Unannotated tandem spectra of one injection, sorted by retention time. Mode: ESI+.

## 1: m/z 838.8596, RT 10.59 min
226.9515(100%) 430.9177(86%) 362.9284(54%) 431.9190(26%) 498.8993(22%) 294.9368(22%)
158.9667(17%) 607.3939(11%) 573.9078(10%) 363.9272(10%) 396.8875(9%) 336.9430(9%)
144.1365(9%) 325.0305(9%) 301.1350(8%) 771.6923(8%) 378.8861(8%) 398.1811(8%)

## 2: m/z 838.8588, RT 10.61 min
226.9506(100%) 430.9159(93%) 362.9230(83%) 294.9381(23%) 158.9631(18%) 498.8984(18%)
567.8929(14%) 431.9153(11%) 635.3346(11%) 703.4073(10%) 365.9272(9%) 132.9872(9%)
499.9015(9%) 770.8328(9%) 566.8923(8%) 514.8993(8%) 298.8586(8%) 630.8129(8%)

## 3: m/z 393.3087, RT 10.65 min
145.0791(100%) 121.0579(89%) 226.9584(89%) 132.9827(86%) 391.3040(85%) 391.2607(80%)
176.9686(78%) 121.0272(75%) 294.0927(75%) 312.3187(74%) 391.2056(66%) 325.0799(63%)
245.0735(57%) 333.3562(57%) 304.2331(49%) 333.2072(34%)

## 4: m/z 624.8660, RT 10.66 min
226.9503(100%) 216.9220(59%) 158.9662(50%) 200.9515(41%) 218.9185(39%) 210.1017(20%)
197.9757(19%) 353.9189(18%) 228.9634(18%) 336.9289(18%) 217.9215(17%) 174.9523(17%)
311.2901(17%) 488.8618(17%) 570.8611(17%) 263.1870(16%) 382.1981(16%) 285.9287(16%)

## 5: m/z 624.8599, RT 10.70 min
226.9499(100%) 216.9248(56%) 352.8896(34%) 200.9559(30%) 283.0254(24%) 295.1180(22%)
158.9638(21%) 264.8941(21%) 265.9641(21%) 270.9807(20%) 218.9212(19%) 465.3026(19%)
283.8899(19%) 446.8998(19%) 592.8556(19%) 254.9703(19%) 336.9088(19%) 172.9807(18%)

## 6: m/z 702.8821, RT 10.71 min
226.9518(100%) 362.9261(30%) 294.9382(11%) 158.9646(6%) 430.9129(6%) 432.9161(5%)
159.9642(5%) 671.3757(4%) 456.8746(4%) 567.9056(4%) 277.1795(4%) 352.8914(4%)
588.8588(4%) 514.9000(4%) 583.8950(4%) 558.8549(4%) 219.0916(3%) 436.8006(3%)

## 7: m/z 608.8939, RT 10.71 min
200.9507(100%) 226.9497(42%) 336.9300(18%) 197.9807(17%) 270.9781(16%) 265.9539(14%)
134.9964(12%) 201.9572(11%) 243.9346(10%) 298.9247(10%) 270.9362(10%) 565.2953(10%)
284.9063(10%) 377.0436(9%) 311.0364(9%) 447.9009(9%) 310.9381(8%) 255.2337(8%)

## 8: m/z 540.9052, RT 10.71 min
200.9509(100%) 226.9513(23%) 336.9268(21%) 265.9604(15%) 244.9756(14%) 201.9451(14%)
538.3597(14%) 158.9660(13%) 270.9690(13%) 211.0396(13%) 129.9842(13%) 267.1203(12%)
134.9985(11%) 471.3529(11%) 132.9874(10%) 185.1167(10%) 471.3140(10%) 405.9257(10%)

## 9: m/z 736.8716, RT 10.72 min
226.9509(100%) 430.9092(59%) 158.9644(46%) 336.9194(28%) 464.8917(28%) 634.8991(24%)
498.8953(22%) 164.0781(18%) 521.8871(18%) 401.9379(18%) 362.9146(17%) 434.8853(17%)
733.6165(17%) 477.3126(16%) 472.9010(15%) 634.8583(15%) 496.1743(14%) 566.8911(14%)

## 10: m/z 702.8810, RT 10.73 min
226.9518(100%) 362.9258(30%) 430.9178(18%) 158.9642(14%) 294.9394(13%) 499.8893(7%)
437.1893(6%) 227.9512(6%) 243.9480(5%) 363.9278(5%) 307.1643(5%) 140.9717(5%)
295.9348(4%) 107.9683(4%) 228.9592(4%) 656.8619(4%) 270.9930(4%) 572.5462(4%)

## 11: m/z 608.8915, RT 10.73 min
336.9270(100%) 200.9518(84%) 404.9088(78%) 226.9516(59%) 270.9777(35%) 333.9502(29%)
379.1636(23%) 337.9353(21%) 265.9651(21%) 443.9355(21%) 472.9079(21%) 416.8989(18%)
268.9428(17%) 269.9359(17%) 404.3011(17%) 135.0999(16%) 242.9264(16%) 430.9391(16%)

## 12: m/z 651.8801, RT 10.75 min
226.9516(100%) 243.9408(24%) 242.9274(19%) 175.9542(19%) 294.9384(18%) 649.4348(16%)
137.0556(13%) 198.9712(11%) 260.9063(11%) 265.9602(11%) 125.0186(11%) 200.9587(11%)
158.9636(10%) 194.0833(10%) 311.9263(10%) 119.1131(10%) 378.2324(10%) 136.0718(10%)

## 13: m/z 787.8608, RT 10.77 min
226.9514(100%) 430.9212(23%) 447.9008(23%) 243.9435(21%) 514.8842(20%) 378.9236(19%)
200.9531(18%) 446.9059(18%) 566.8979(15%) 472.9085(14%) 294.9406(12%) 394.3203(12%)
359.0832(12%) 421.8967(12%) 404.9194(12%) 158.9659(11%) 197.9904(11%) 371.3293(11%)

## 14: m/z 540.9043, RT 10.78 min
200.9536(100%) 135.0029(29%) 158.9635(23%) 183.0420(17%) 268.9409(16%) 162.9446(16%)
336.1632(15%) 538.8635(15%) 226.9541(15%) 132.9863(14%) 339.1326(14%) 199.9504(14%)
502.4875(13%) 412.2532(13%) 243.9462(12%) 356.2500(12%) 203.0495(11%) 301.7315(10%)

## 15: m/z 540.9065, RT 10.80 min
200.9533(100%) 158.9617(21%) 507.2742(14%) 135.0080(12%) 464.2506(12%) 502.2975(12%)
253.1102(12%) 265.9805(11%) 261.1199(11%) 201.9562(11%) 183.0958(11%) 132.9886(10%)
298.9171(10%) 174.9507(9%) 270.9781(9%) 362.9183(9%) 336.9116(9%) 538.3877(8%)

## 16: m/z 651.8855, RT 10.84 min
226.9488(100%) 158.9618(23%) 311.9948(18%) 353.9098(17%) 366.1899(17%) 243.9388(16%)
234.8905(16%) 135.0075(16%) 290.0789(15%) 334.2757(15%) 552.3430(14%) 294.9376(13%)
230.9209(13%) 175.9479(13%) 310.9084(13%) 293.1988(13%) 379.9120(13%) 608.9377(12%)

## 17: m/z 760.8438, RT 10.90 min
226.9500(100%) 352.8969(32%) 158.9658(21%) 420.8845(19%) 200.9530(18%) 216.9221(17%)
229.1380(17%) 336.9306(16%) 286.9666(16%) 232.9009(15%) 353.9000(15%) 270.9763(15%)
307.2650(14%) 472.9125(14%) 485.9135(14%) 421.8947(14%) 474.9472(14%) 508.8319(14%)

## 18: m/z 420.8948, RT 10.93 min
216.9236(100%) 135.1057(31%) 129.9918(28%) 419.2705(27%) 158.9643(26%) 227.9593(24%)
226.9510(23%) 418.3108(23%) 377.3009(22%) 209.0852(22%) 418.2620(21%) 353.2762(18%)
419.2027(18%) 218.9191(17%) 419.3591(16%) 419.2312(15%) 405.2587(15%) 419.3127(15%)

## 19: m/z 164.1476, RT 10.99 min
134.0961(100%) 135.1035(99%) 120.0822(42%) 149.1197(41%) 106.0680(34%) 164.1452(33%)
148.1100(31%) 136.1085(30%) 121.0864(23%) 131.0762(11%) 132.1264(11%) 107.0707(10%)
147.0858(10%) 91.0588(9%) 116.8821(9%) 147.1100(9%) 150.1247(9%) 151.1394(9%)

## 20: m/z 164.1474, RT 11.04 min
135.1034(100%) 134.0951(72%) 149.1186(18%) 120.0807(13%) 164.1452(11%) 136.1089(11%)
148.1113(10%) 121.0889(9%) 133.0884(9%) 132.0618(5%) 91.0565(5%) 132.0778(5%)
105.0840(4%) 147.1026(4%) 147.0895(4%) 107.0764(4%) 148.1709(4%) 138.1242(4%)

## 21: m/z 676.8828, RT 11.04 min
336.9278(100%) 472.9027(53%) 265.9660(49%) 404.9121(49%) 226.9511(36%) 401.9259(27%)
469.9281(24%) 333.2800(19%) 537.9118(19%) 200.9515(18%) 362.9357(18%) 657.2928(17%)
121.1039(16%) 362.2783(16%) 430.9135(15%) 270.9746(14%) 513.9341(14%) 471.9277(14%)

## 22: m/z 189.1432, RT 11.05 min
134.0951(100%) 149.1201(71%) 174.1262(18%) 145.0887(16%) 175.1225(14%) 148.1102(14%)
160.1106(14%) 173.1030(13%) 117.0667(12%) 158.1020(11%) 132.0755(10%) 135.1026(5%)
118.0853(5%)

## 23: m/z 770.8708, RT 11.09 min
226.9498(100%) 362.9271(80%) 430.9127(48%) 294.9393(34%) 158.9621(21%) 566.8779(15%)
405.9356(10%) 634.8619(10%) 228.9517(9%) 361.6703(9%) 216.9194(8%) 498.9023(8%)
644.5667(8%) 200.9525(8%) 270.9768(8%) 394.8888(8%) 413.2621(8%) 767.6029(8%)

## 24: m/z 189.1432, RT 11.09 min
134.0970(100%) 149.1201(64%) 173.1069(32%) 135.1005(30%) 174.0902(17%) 133.0867(15%)
150.1184(15%) 174.1187(15%) 172.1107(14%) 189.1417(14%) 143.0708(12%) 147.1269(12%)
133.8938(12%) 160.1135(12%) 107.0707(10%) 172.0924(10%) 130.9623(9%) 144.0819(9%)

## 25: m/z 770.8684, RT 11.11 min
226.9506(100%) 362.9253(62%) 430.9136(53%) 158.9638(22%) 294.9364(16%) 363.9219(11%)
364.9376(11%) 227.9585(11%) 222.1221(10%) 399.2304(8%) 343.2992(8%) 150.1303(8%)
317.1454(8%) 768.3736(8%) 362.9880(7%) 130.9712(7%) 634.8688(7%) 733.7964(7%)

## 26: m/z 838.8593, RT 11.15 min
430.9145(100%) 226.9517(77%) 362.9260(75%) 498.9028(39%) 566.8940(15%) 158.9644(14%)
294.9384(11%) 162.0511(11%) 432.9184(10%) 505.2307(8%) 228.9526(8%) 174.9423(8%)
567.8758(8%) 352.8873(7%) 253.1348(7%) 265.9652(7%) 270.9694(7%) 364.9277(7%)

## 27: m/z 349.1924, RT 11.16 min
347.1831(100%) 184.1173(93%) 232.0551(81%) 150.1259(62%) 291.1565(59%) 136.1115(54%)
219.9805(46%) 347.2350(45%) 104.9969(43%) 235.1455(39%) 332.1711(25%)

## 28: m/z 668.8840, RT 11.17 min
226.9514(100%) 362.9323(51%) 158.9633(25%) 432.9601(17%) 566.9135(16%) 336.9324(16%)
129.9903(15%) 294.8220(15%) 363.9415(15%) 430.9181(15%) 566.8759(14%) 285.2642(13%)
530.8786(13%) 216.9214(12%) 227.9534(12%) 294.9400(12%) 667.3200(12%) 328.8858(11%)

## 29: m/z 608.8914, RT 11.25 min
336.9246(100%) 200.9505(81%) 226.9535(29%) 265.9642(27%) 270.9811(18%) 472.9079(17%)
268.9392(16%) 337.9244(16%) 338.9312(15%) 404.9157(14%) 253.0936(14%) 540.8808(14%)
362.9327(12%) 516.8769(12%) 333.9504(11%) 582.8729(11%) 606.8501(11%) 551.4572(11%)

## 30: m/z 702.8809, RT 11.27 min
226.9509(100%) 362.9258(27%) 294.9385(17%) 227.9559(12%) 158.9649(11%) 430.9097(10%)
200.9533(5%) 278.1846(5%) 498.8946(5%) 90.9769(4%) 363.9200(4%) 360.1794(4%)
434.8786(4%) 352.8930(3%) 277.1765(3%) 366.1920(3%) 464.8988(3%) 567.9109(3%)

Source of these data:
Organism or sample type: Acropora yongei
MS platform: maXis
Extract: 70% methanol
Material: coral tissue extract
Method: C18 UPLC, positive ESI, maXis Q-TOF
Project: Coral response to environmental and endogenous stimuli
